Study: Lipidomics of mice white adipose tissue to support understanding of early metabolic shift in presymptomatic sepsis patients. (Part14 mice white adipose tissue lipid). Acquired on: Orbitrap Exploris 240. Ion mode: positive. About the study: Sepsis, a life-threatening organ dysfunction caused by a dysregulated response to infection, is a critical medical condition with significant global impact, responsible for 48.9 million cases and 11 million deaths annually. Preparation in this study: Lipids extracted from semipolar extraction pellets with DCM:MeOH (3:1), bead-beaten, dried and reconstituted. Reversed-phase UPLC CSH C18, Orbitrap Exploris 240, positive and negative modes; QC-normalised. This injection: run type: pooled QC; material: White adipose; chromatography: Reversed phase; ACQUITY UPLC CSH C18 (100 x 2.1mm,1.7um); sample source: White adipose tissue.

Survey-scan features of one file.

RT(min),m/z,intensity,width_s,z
1.12,410.348,1.6e6,5,1
1.12,424.342,1.3e6,4,-
1.14,688.521,8.0e5,5,1
1.14,291.253,6.3e5,9,-
1.15,530.288,8.6e5,3,-
1.16,349.295,1.0e6,5,1
1.16,644.495,7.1e5,6,1
1.17,400.415,1.9e6,3,1
1.18,600.468,8.0e5,6,1
1.18,546.356,6.0e5,5,1
1.18,318.300,6.0e5,3,1
1.19,305.269,6.0e5,5,1
1.20,556.442,8.4e5,6,1
1.20,539.128,7.7e5,5,1
1.22,512.416,8.5e5,7,1
1.23,282.279,5.5e6,4,1
1.23,300.290,3.4e6,4,1
1.23,521.118,2.5e6,5,1
1.23,584.187,1.4e6,5,1
1.23,561.111,6.6e5,10,1
1.24,556.155,9.6e5,4,1
1.24,458.348,8.5e5,4,1
1.26,468.389,8.5e5,6,1
1.28,414.321,1.1e6,5,1
1.29,284.331,6.1e5,4,1
1.29,424.363,6.0e5,7,1
1.30,330.337,6.2e6,3,1
1.30,417.336,5.8e5,3,1
1.31,370.295,1.8e6,5,1
1.31,227.128,5.8e5,4,1
1.32,293.247,2.4e6,5,1
1.32,298.347,7.1e5,4,1
1.33,400.342,4.5e6,4,1
1.33,331.224,6.6e5,5,1
1.33,548.386,5.8e5,5,1
1.34,482.136,3.1e6,3,1
1.34,447.099,3.0e6,3,1
1.34,539.128,9.0e5,5,-
1.34,600.468,7.3e5,4,1
1.35,302.305,4.7e6,3,1
1.35,510.168,6.1e5,3,1
1.36,317.247,6.6e5,3,1
1.38,431.068,7.9e6,3,1
1.38,309.242,3.4e6,6,1
1.38,494.137,2.4e6,2,-
1.38,277.216,1.2e6,5,1
1.38,357.049,8.8e5,4,1
1.38,556.442,7.7e5,3,-
1.39,466.105,3.2e6,2,-
1.39,415.037,2.0e6,5,-
1.39,468.103,9.0e5,2,-
1.40,426.358,2.5e6,3,-
1.41,494.173,3.3e6,8,-
1.42,502.087,7.3e6,8,-
1.42,209.102,2.0e6,4,-
1.42,495.173,1.8e6,6,-
1.42,252.017,1.5e6,5,-
1.43,203.086,7.5e6,4,-
1.43,226.042,7.3e6,5,-
1.43,487.110,6.5e6,7,-
1.43,375.094,6.5e6,4,-
1.43,322.078,6.5e6,5,-
1.43,531.274,6.0e6,4,1
1.43,341.109,5.6e6,5,-
1.43,227.040,5.1e6,4,-
1.43,250.038,4.9e6,4,-
1.43,209.012,4.9e6,3,-
1.43,229.001,3.8e6,5,-
1.43,285.009,3.6e6,5,-
1.43,359.028,2.9e6,3,-
1.43,267.000,2.6e6,4,-
1.43,227.451,2.4e6,5,-
1.43,432.087,2.4e6,3,-
1.43,268.978,1.6e6,5,-
1.43,228.021,1.5e6,5,-
1.44,283.047,7.8e6,5,-
1.44,604.363,7.3e6,5,1
1.44,283.031,5.8e6,5,-
1.44,241.074,4.1e6,5,-
1.44,462.147,3.7e6,5,-
1.44,249.058,1.5e6,5,-
1.44,229.019,1.3e6,5,-
1.45,503.084,5.9e6,8,1
1.45,548.301,2.9e6,4,-
1.45,256.300,1.9e6,3,-
1.46,488.110,1.8e6,7,-
1.48,487.353,1.1e6,3,-
1.49,480.309,8.1e5,4,-
1.49,389.112,6.0e5,14,-
1.52,568.155,5.0e6,3,1
1.52,431.068,2.5e6,5,1
1.52,480.345,9.6e5,5,1
1.52,311.258,8.9e5,8,-
1.52,363.310,8.4e5,3,-
1.52,438.379,8.1e5,8,-
1.53,505.087,7.0e6,4,1
1.53,561.053,1.8e6,3,1
1.53,545.079,1.2e6,3,1
1.53,582.171,7.9e5,3,1
1.55,412.379,1.2e6,3,1
